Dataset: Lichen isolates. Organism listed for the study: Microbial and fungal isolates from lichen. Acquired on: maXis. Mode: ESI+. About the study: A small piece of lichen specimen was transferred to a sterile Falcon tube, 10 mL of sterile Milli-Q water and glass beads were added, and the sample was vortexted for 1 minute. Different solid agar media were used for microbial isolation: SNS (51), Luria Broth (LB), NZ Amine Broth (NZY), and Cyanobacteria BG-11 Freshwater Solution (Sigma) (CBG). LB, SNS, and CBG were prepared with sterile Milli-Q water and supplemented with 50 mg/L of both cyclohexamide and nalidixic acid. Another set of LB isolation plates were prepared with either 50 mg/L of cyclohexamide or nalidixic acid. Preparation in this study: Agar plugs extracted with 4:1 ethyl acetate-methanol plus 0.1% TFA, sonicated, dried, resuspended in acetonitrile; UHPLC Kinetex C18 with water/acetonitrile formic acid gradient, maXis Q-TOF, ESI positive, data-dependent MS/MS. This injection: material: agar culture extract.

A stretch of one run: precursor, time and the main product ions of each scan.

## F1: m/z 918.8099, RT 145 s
265.0028	71
405.1033	91
565.9765	100
566.9475	70
655.9745	70
665.3204	73
669.9589	73
680.0833	75
682.9929	71
750.4658	71
762.5798	79
798.2156	75
834.1525	89
886.0128	70

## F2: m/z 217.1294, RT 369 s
47.0411	88
73.0555	100
98.0593	81
106.0067	75
112.0366	81
112.0872	61
121.0393	96
122.9296	77
129.1021	70
169.0637	89
183.0893	72
201.1729	93
207.0929	72
215.1549	93

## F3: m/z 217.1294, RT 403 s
91.0258	68
100.0794	90
126.9690	68
139.0882	66
144.0800	100
162.0266	98
178.8637	76
179.0767	71
184.1052	94
190.2038	61
192.9419	74
195.0820	60
195.1014	77
196.9209	69

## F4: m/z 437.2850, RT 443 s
96.0455	76
112.9715	100
127.0589	76
136.0755	78
231.7462	94
247.0862	82
257.0580	87
325.1387	97
350.1373	90
361.6598	96
367.1496	79
393.2036	91
427.7315	84
435.2421	79

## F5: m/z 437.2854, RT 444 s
140.0737	88
225.1214	91
228.0638	97
243.1385	91
253.1040	97
258.1250	88
315.2989	88
327.1588	100
386.8286	88
389.7032	91
399.6588	98
402.1015	95
417.1130	97
429.1859	90

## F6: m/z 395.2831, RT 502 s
46.0416	10
161.0048	9
207.7657	8
208.9090	10
209.1139	100
210.1152	16
233.1751	9
236.0925	10
266.1098	13
314.1790	10
330.0841	8
341.1899	8
348.1027	9
387.1490	9

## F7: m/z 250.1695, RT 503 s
112.9568	17
132.0760	14
138.0513	100
139.0522	22
144.0636	17
147.1207	15
165.0557	15
175.0870	17
176.0750	22
207.1040	16
209.9290	17
219.2668	19
248.0539	23
248.1323	18

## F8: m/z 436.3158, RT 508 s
49.9274	6
138.0525	21
140.8972	6
162.0981	6
163.0497	7
173.1298	5
189.1492	5
245.0293	6
250.1404	100
251.1440	18
252.1531	14
306.1466	6
362.6868	6
373.9234	6

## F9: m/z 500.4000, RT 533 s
157.1328	44
185.1276	79
203.1378	58
227.1796	21
253.1893	23
263.1246	31
298.2113	94
299.2187	22
316.2239	62
383.2951	20
411.2967	100
412.2940	39
483.3376	24
498.5991	23

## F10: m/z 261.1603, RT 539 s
143.8989	72
145.9787	72
158.9636	81
168.0970	69
186.8867	75
193.0088	72
198.9571	71
206.0314	81
212.1089	74
237.0297	100
237.1094	79
244.1429	71
252.0582	88
259.1558	72

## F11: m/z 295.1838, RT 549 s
116.0188	21
137.0632	21
176.9818	22
186.1310	19
226.9719	22
226.9929	23
237.1429	19
257.2474	28
259.1459	20
260.0658	28
265.9663	19
272.8129	19
279.2247	21
293.1369	100

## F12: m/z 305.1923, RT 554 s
129.9490	74
152.0397	85
171.0409	78
188.1058	100
198.9430	85
250.9933	82
261.1415	77
263.9037	75
264.1099	71
273.8824	80
277.1297	69
286.9458	82
292.1135	98
299.8205	74

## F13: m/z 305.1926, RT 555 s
162.0956	86
182.1075	81
188.1105	77
208.0992	94
220.0575	78
225.8792	95
226.8883	73
238.8965	89
257.0775	91
259.1848	80
265.9895	86
267.0779	77
272.0446	100
303.1207	80

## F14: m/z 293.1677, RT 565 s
120.0810	76
161.0936	85
162.9658	96
168.8333	76
187.0991	72
209.8081	94
215.8617	72
215.9699	100
232.0890	75
233.1271	69
238.0267	82
255.0362	75
274.1068	79
275.1523	69

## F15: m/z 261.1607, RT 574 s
125.9733	68
130.0693	80
159.1049	93
160.0772	100
169.0815	67
201.1032	84
215.0787	70
224.9647	74
226.1304	67
230.1011	72
237.9161	74
246.1487	87
250.9840	70
259.0276	68

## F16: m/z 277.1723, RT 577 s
113.9213	56
134.0880	63
165.9021	67
174.9861	52
183.9032	58
184.9113	51
188.0749	57
195.9141	54
204.9416	50
208.0848	63
213.9198	100
236.9408	50
239.0779	66
249.0927	60

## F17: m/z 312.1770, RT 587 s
52.9677	36
145.0640	39
156.0787	37
160.0622	34
208.0964	35
213.0957	46
221.0921	49
227.0922	37
230.8839	50
241.1288	42
244.1297	37
305.0749	38
310.1360	35
310.1701	100

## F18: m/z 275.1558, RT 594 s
156.8901	64
160.0821	92
162.0953	67
184.9111	68
185.9247	70
195.9088	62
203.9341	65
213.7991	100
218.0483	78
232.9962	84
234.9841	87
236.9407	62
259.1203	84
270.9228	83

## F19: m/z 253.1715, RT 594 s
106.0823	44
109.1019	100
127.0387	49
137.0563	52
150.1023	42
165.1297	37
165.9020	63
167.0688	37
178.0345	40
183.9112	38
195.9116	48
213.9288	37
237.1450	69
238.9300	37

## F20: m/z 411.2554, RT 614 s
87.1120	15
156.8878	14
166.0827	15
177.1569	12
190.1715	12
190.8308	12
202.0797	15
207.0641	14
232.1375	12
297.1836	12
312.1368	100
313.1441	25
391.2137	16
409.2302	12

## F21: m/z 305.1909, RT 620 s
104.8476	74
143.9730	94
174.0895	74
179.0267	78
214.0351	85
225.9120	74
249.7371	96
264.9000	94
266.1291	100
276.0443	87
287.0810	87
287.1451	74
288.1543	93
302.1377	81

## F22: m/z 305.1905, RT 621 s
52.0059	41
126.1521	45
160.8941	41
183.1052	46
191.0699	52
200.1069	49
221.8650	41
227.8845	40
235.0118	42
240.8568	43
249.0486	59
257.8726	50
291.1179	47
303.1494	100

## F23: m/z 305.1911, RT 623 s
191.0754	54
199.0638	52
237.8731	52
252.8192	56
258.2722	65
263.9130	59
265.8952	56
267.9078	57
274.1198	74
281.9113	82
285.2796	100
291.1213	70
294.3118	51
303.1277	88

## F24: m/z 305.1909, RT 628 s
95.0573	77
110.1068	67
116.1455	68
146.0966	73
152.8975	68
227.8786	72
233.0875	92
237.8885	78
261.1461	100
267.1006	72
276.0674	82
283.9870	82
303.1181	87
303.1482	67

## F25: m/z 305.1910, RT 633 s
71.0435	57
97.0743	62
153.9724	57
158.0391	61
188.1077	65
226.1963	63
245.8897	76
249.2969	59
252.1268	66
258.1476	70
264.8979	100
274.1166	62
280.8831	67
281.9081	57

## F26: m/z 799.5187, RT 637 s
172.0343	7
232.1103	7
240.1242	7
267.9341	7
312.1408	28
313.1422	8
313.2705	8
393.0937	8
409.1888	8
411.2097	100
412.2137	29
639.3792	7
711.1532	8
733.4788	7

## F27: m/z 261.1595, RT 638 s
101.9762	66
203.1650	66
205.0787	100
217.0889	69
218.0841	66
231.0459	54
231.2562	76
245.9524	71

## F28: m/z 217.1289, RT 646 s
51.0048	95
117.0678	79
124.0821	64
158.9039	83
161.1294	93
164.1064	62
194.9664	67
208.1514	100

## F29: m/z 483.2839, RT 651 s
91.0545	38
147.0820	39
162.0903	42
194.0830	48
209.9232	41
212.0908	71
247.0581	40
269.1209	42
295.1366	46
312.1403	100
313.1413	58
388.6627	46
411.2097	76
413.6651	39

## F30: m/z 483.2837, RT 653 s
124.0795	22
137.0423	19
156.0686	21
180.1013	18
203.0739	18
212.0888	38
237.9866	17
312.1422	100
355.6971	23
393.0854	22
411.2145	49
412.2119	18
447.1572	20
465.2867	18

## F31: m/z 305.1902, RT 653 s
101.9880	15
156.0935	15
156.8927	13
158.9912	15
192.8981	13
204.0820	13
218.0999	13
230.0437	14
245.1058	31
247.0769	17
273.1014	24
275.1501	14
281.9073	14
303.1460	100

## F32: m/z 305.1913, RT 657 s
179.0697	32
184.7982	38
225.0430	32
236.0877	50
242.0296	43
247.8886	37
248.9175	38
264.8974	46
271.1630	31
281.2576	34
282.1327	40
285.0116	37
287.1627	43
303.1504	100

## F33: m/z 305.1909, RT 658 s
213.0643	44
227.8883	43
230.8693	43
240.7248	54
245.8933	100
249.1091	45
259.2399	44
262.8736	54
263.9298	58
268.1237	51
281.9068	84
284.9176	55
286.2899	47
303.1451	70

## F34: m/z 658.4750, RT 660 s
203.1384	41
243.1080	33
249.1565	28
328.1969	34
356.1942	32
387.2577	26
469.2761	63
582.3642	100
583.3665	27
613.8848	85
614.3779	50
614.8839	32
653.3977	74
654.3995	39

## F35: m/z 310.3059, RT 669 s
109.1067	87
131.0495	85
149.0607	94
154.0984	79
166.0750	69
203.1393	100
233.1757	92
248.8918	69
272.1037	83
281.1067	87
307.6736	67
308.1731	77

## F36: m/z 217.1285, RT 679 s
68.0020	80
81.0847	82
145.1193	100
175.0785	70
176.9293	71
176.9744	91
186.8190	82

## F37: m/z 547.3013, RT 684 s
227.1747	91
232.9537	49
303.1484	52
309.2043	52
327.1696	49
388.1215	49
411.2925	52
483.7458	54
500.2198	52
528.0060	50
529.2346	100
530.2272	97
544.2542	67
545.2018	56

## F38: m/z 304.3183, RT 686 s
75.0074	11
113.9956	10
121.0981	15
122.0806	14
125.0702	10
177.0534	12
191.0671	13
249.1010	12
256.2605	100
257.2646	28
274.0998	12
284.1310	11
286.2745	20
291.1111	10

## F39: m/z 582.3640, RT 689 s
135.0645	21
156.9526	20
212.0939	33
221.0860	19
283.1256	21
294.1318	29
294.2162	23
297.1223	29
312.1433	79
321.1374	33
411.2079	73
438.2506	21
483.2297	100
484.2379	27

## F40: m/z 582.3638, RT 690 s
166.0831	23
222.0724	34
294.1308	31
297.1236	26
300.2145	27
312.1403	24
313.1530	28
321.1399	28
355.0866	23
411.2069	100
483.2348	85
520.9430	24
543.0401	23
548.9088	26

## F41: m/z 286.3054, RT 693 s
100.0734	5
268.2607	100
269.2656	24

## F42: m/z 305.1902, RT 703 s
140.0694	100
148.1051	51
157.0975	56
216.1077	52
221.2463	53
242.0820	82
245.8901	56
255.9050	60
262.8604	48
269.1216	48
275.1329	48
286.3333	57
291.0947	54
303.1136	87

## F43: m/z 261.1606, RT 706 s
121.0678	68
121.9497	81
142.1617	100
175.1470	92
184.8900	83
204.9676	83
217.8902	76
219.8807	78
226.2176	90
235.1068	71
235.9100	76
240.2430	95
249.9261	85
259.1188	69

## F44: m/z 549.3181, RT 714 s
281.1670	35
283.1662	34
294.2029	35
355.0186	37
373.1620	41
376.1629	30
402.1740	37
424.2450	32
443.1855	31
445.9299	31
482.7622	30
531.2474	100
532.2474	70
534.2034	42

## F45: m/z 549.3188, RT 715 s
298.0526	37
371.1618	30
406.2356	41
450.2230	32
494.7653	37
495.0133	32
495.2258	30
496.2036	31
513.2357	48
515.3024	32
531.2424	100
532.2535	86
534.0472	31
547.2425	50

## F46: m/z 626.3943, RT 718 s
125.0146	22
273.1288	24
328.1373	68
345.1207	21
427.2019	100
428.2039	31
439.1020	24
469.2157	24
470.2231	20
527.2559	57
528.2579	38
542.1700	46
556.2570	33
580.1703	21

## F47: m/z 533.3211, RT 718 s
137.0657	19
159.0464	22
232.1374	19
251.1889	20
272.1298	19
317.3946	24
362.8608	22
370.2299	18
385.0341	22
390.2692	18
513.2497	22
514.2525	28
515.2446	42
531.2456	100

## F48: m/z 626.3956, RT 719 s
256.1170	30
270.0966	35
328.1385	55
369.1568	31
381.1939	29
427.2033	100
428.2055	24
469.2151	22
510.2881	36
527.2582	66
528.2678	27
543.1744	26
556.2674	22
567.2202	21

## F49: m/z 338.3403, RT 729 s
72.9041	83
126.0650	77
133.9890	92
161.0305	70
173.1324	87
182.8281	85
205.0728	85
235.1401	74
242.1343	92
277.8561	83
289.2907	92
293.1216	79
322.1889	81
331.1817	100

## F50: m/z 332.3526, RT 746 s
144.0520	17
145.0690	17
162.0982	17
266.2852	18
270.2751	16
273.0536	23
277.0805	16
284.2053	21
284.2975	100
285.2972	19
298.0249	17
303.9811	16
313.1826	16
328.2654	18

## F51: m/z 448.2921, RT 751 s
120.9673	22
123.1172	19
138.9761	36
164.0101	42
248.1232	19
285.2406	86
286.2432	50
323.0969	17
387.1972	16
389.7980	18
405.2013	100
406.2097	29
430.2220	16
440.0361	14

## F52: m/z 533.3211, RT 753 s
187.0773	39
411.1462	89
418.1627	35
462.2335	38
470.2241	41
479.2591	44
498.2413	50
499.2504	41
500.2399	37
513.2526	49
516.2513	50
517.2630	100
525.0608	45
531.2427	46

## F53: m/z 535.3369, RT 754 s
176.0290	19
203.0372	15
295.1951	20
376.1896	27
410.2696	22
444.2182	18
462.2355	16
482.2308	21
491.1678	20
499.2529	17
500.2468	21
517.2611	100
518.2654	29
533.2555	23

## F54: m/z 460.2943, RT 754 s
120.9647	18
164.0047	23
164.1493	10
280.9102	11
286.2352	11
297.2430	49
298.2427	23
308.0473	10
313.0732	11
417.1969	100
418.2036	11
419.2105	11
427.1930	10
458.1582	11

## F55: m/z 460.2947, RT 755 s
120.9763	17
137.1312	15
164.0061	31
164.1511	15
195.0062	15
224.0258	15
264.2885	17
270.2720	13
298.2418	14
352.0961	14
383.0770	17
417.2004	100
418.1992	23
419.2032	13

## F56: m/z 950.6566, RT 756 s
147.0003	6
200.1017	6
246.2398	6
297.2440	100
298.2466	21
299.2515	9
327.0407	7
378.2039	6
437.1947	10
438.1945	8
438.2628	88
439.2615	16
495.2878	7
619.3293	6

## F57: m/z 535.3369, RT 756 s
390.2345	15
391.2395	30
392.2522	46
410.2675	42
411.2666	25
479.2504	21
499.2589	27
500.2371	22
517.2682	100
518.2609	70
519.2720	16
530.7379	19
532.2444	36
533.2544	40

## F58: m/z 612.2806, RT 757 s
244.1235	33
408.1284	27
492.1601	36
510.1759	48
511.1751	39
528.1919	64
529.1955	28
570.1791	30
572.1791	29
587.2339	29
605.2297	27
609.1862	100
610.1880	74
610.2361	60

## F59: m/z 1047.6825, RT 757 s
517.2695	7
531.2459	13
532.2552	5
533.2525	5
535.2764	100
536.2805	35
537.2852	11
1043.5211	6
1044.5361	6

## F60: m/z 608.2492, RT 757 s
329.0182	29
422.0994	43
423.1082	29
439.1010	31
440.1208	32
492.1676	31
506.1533	36
524.1643	100
525.1671	38
526.1589	24
528.1829	26
562.1895	28
565.2389	33
583.1940	27

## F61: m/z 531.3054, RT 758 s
148.0175	23
236.0531	27
297.7804	24
302.1580	22
393.1397	31
394.1489	42
411.1545	27
461.2372	24
499.2581	24
500.2410	24
513.2357	100
514.2292	52
515.2451	27
517.2701	88

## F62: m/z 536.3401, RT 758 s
120.1233	28
295.2033	30
303.1448	26
390.2417	35
392.2570	46
461.2325	27
492.2592	24
494.2831	25
500.2369	29
501.2576	29
517.2621	89
518.2549	31
533.2543	100
534.2620	30

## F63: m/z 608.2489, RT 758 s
441.1089	26
506.1505	67
507.1526	31
511.1948	30
524.1619	100
525.1691	57
528.1915	30
562.1716	41
565.2235	33
566.2047	21
567.1792	33
583.2016	44
587.2035	26
606.1793	48

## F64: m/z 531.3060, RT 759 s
242.1620	48
393.1406	100
458.2143	78
475.2185	60
489.2726	87
497.2227	51
499.2454	52
499.4590	46
509.2518	47
510.2685	50
513.2303	97
514.2346	75
515.2465	65
528.0061	49

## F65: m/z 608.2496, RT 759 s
256.0031	21
403.0868	23
404.0924	25
422.0968	25
423.1003	38
504.1775	25
506.1516	100
524.1613	98
525.1582	32
562.1810	65
563.1588	26
583.1974	36
584.1980	24
606.1796	49

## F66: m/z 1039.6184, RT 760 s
393.1361	5
513.2354	4
527.2694	4
531.2469	100
532.2482	36
533.2513	11
535.2775	17
536.2796	6
549.2480	4

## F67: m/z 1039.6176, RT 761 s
393.1390	8
411.1504	9
493.2697	4
527.2810	4
531.2461	100
532.2488	36
533.2579	6
534.2535	9
535.2738	11
536.2799	5
553.2121	8
1039.6100	5

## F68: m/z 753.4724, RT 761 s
154.2022	43
284.1180	37
294.1209	40
321.1324	41
333.1658	45
383.1813	49
553.2191	52
581.5432	45
582.2960	56
654.3093	100
655.3251	50
710.1423	38
713.1237	42
751.0303	71

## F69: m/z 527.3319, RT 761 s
92.0926	41
177.0351	40
216.0666	43
253.1632	58
311.2133	40
350.1797	49
355.1981	69
361.1724	44
393.1377	60
473.2369	42
491.2577	44
509.2628	96
510.2662	41
513.2332	100

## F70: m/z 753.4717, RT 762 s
109.9920	31
240.1255	29
275.2546	28
284.1064	28
383.1730	53
553.2156	36
582.3058	48
583.3298	32
654.3149	100
655.3315	37
688.1072	28
712.3584	35
726.0271	29
733.2955	28

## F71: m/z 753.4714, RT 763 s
135.0067	32
144.0231	28
284.1129	28
301.2629	32
383.1761	37
393.2115	25
422.1985	27
448.2354	27
492.2735	25
553.2177	27
555.2717	28
560.0703	26
625.7737	28
654.3181	100

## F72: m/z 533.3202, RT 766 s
270.0676	6
390.2412	8
393.1365	17
395.1579	6
406.2277	6
411.1647	7
489.2729	19
490.2709	13
497.2312	11
498.2277	7
515.2488	46
516.2516	19
531.2473	100
531.4606	6

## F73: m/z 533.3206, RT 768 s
58.8896	12
183.1220	12
322.1755	11
369.1829	11
408.2501	12
409.2541	13
471.2530	11
487.2520	27
488.2657	14
489.2722	20
515.2505	100
516.2535	25
531.2454	93
531.3198	11

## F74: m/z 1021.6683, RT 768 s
152.0306	7
167.0876	7
229.1581	8
339.2011	11
390.8411	7
402.2389	7
405.7070	9
420.2161	8
475.2559	10
476.2464	10
477.2532	10
493.2675	13
511.2809	100
512.2846	40

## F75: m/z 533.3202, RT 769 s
165.0741	16
226.0503	15
268.1335	16
354.1311	15
390.2372	29
408.2534	29
473.2520	16
476.2279	20
487.2617	19
489.2748	45
500.2350	19
515.2526	100
516.2573	41
531.2454	97

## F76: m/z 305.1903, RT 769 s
146.1066	93
149.8227	74
161.1648	64
224.0529	100
239.1618	76
245.9061	83
253.9574	76
260.0834	100
273.1034	76
275.1093	91
281.0007	81
284.1220	69
294.1386	91
303.1357	78

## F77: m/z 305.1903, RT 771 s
109.0965	68
117.1086	78
123.0091	78
143.0887	69
149.1217	77
152.0696	94
153.1341	72
188.1093	72
195.9595	74
226.8947	75
241.0550	75
247.1213	74
250.3102	91
283.1065	100

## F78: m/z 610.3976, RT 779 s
240.1219	10
294.1313	7
312.1425	48
313.1469	10
314.1492	7
349.1742	8
411.2088	100
412.2119	14
439.2069	8
510.2796	8
511.2624	95
512.2630	28
513.2658	7
608.1856	21

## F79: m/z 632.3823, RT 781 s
162.0554	24
190.0403	24
217.1040	24
234.0646	41
262.0320	25
262.0999	81
263.1037	34
371.1459	31
433.1927	100
434.1960	52
462.2586	36
495.4213	34
596.1971	24
607.0488	22

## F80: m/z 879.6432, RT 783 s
268.2645	4
299.2586	100
300.2624	18
440.2770	64
441.2783	12

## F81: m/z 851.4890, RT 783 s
299.2583	23
300.2608	4
437.1937	100
438.1970	30
439.1984	5
440.2767	20

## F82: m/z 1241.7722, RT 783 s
299.2544	7
398.8885	8
484.2265	10
584.0811	7
610.3376	16
631.3588	7
631.9041	7
632.3082	100
633.3130	55
634.3146	10
635.3480	7
636.3293	9
946.4998	7
956.3957	7

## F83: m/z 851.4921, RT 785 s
299.2574	15
437.1937	100
438.1951	21
440.2762	14

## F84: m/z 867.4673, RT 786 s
453.1661	100
454.1692	21
455.1693	13

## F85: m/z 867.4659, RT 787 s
304.9366	4
329.3485	4
379.3430	4
437.1881	7
452.2787	12
453.1670	100
453.2733	5
454.1721	31
455.1737	10
615.0184	4

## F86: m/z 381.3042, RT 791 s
49.9388	37
72.0944	35
171.0611	100
178.0965	32
180.9873	33
194.1061	35
197.1095	40
205.1201	43
282.0929	46
300.1150	34
302.9835	35
323.1230	35
354.1240	32
354.1577	33

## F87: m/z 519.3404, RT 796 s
230.0625	17
254.0841	19
322.1895	18
377.1909	19
389.1585	18
457.5375	20
473.2701	18
476.3170	21
483.2515	20
484.2633	18
501.2726	100
502.2802	25
507.7454	17
516.2549	19

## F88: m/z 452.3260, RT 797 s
137.1292	4
216.0650	6
280.2664	15
311.2573	100
312.2639	31
340.0828	4
391.2310	6
434.2677	12

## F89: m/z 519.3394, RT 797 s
190.0489	15
197.9542	16
206.0363	15
206.0580	19
241.1516	15
273.1201	15
330.1948	18
345.2184	16
377.0326	15
379.1576	15
422.3994	21
501.2724	100
502.2745	36
516.2474	30

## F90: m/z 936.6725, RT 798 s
142.0269	5
155.0101	6
206.8903	4
268.2565	5
275.3383	4
299.2599	47
300.2603	14
380.2213	5
422.2616	9
440.2774	100
441.2804	29
442.2941	5
541.2756	5

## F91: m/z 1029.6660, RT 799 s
501.2712	16
511.2818	9
515.2529	70
516.2569	23
517.2626	9
519.2829	100
520.2862	35
521.2956	17
533.2617	51
533.3223	6
534.2653	21
535.2675	19
1025.5375	8
1027.5299	4
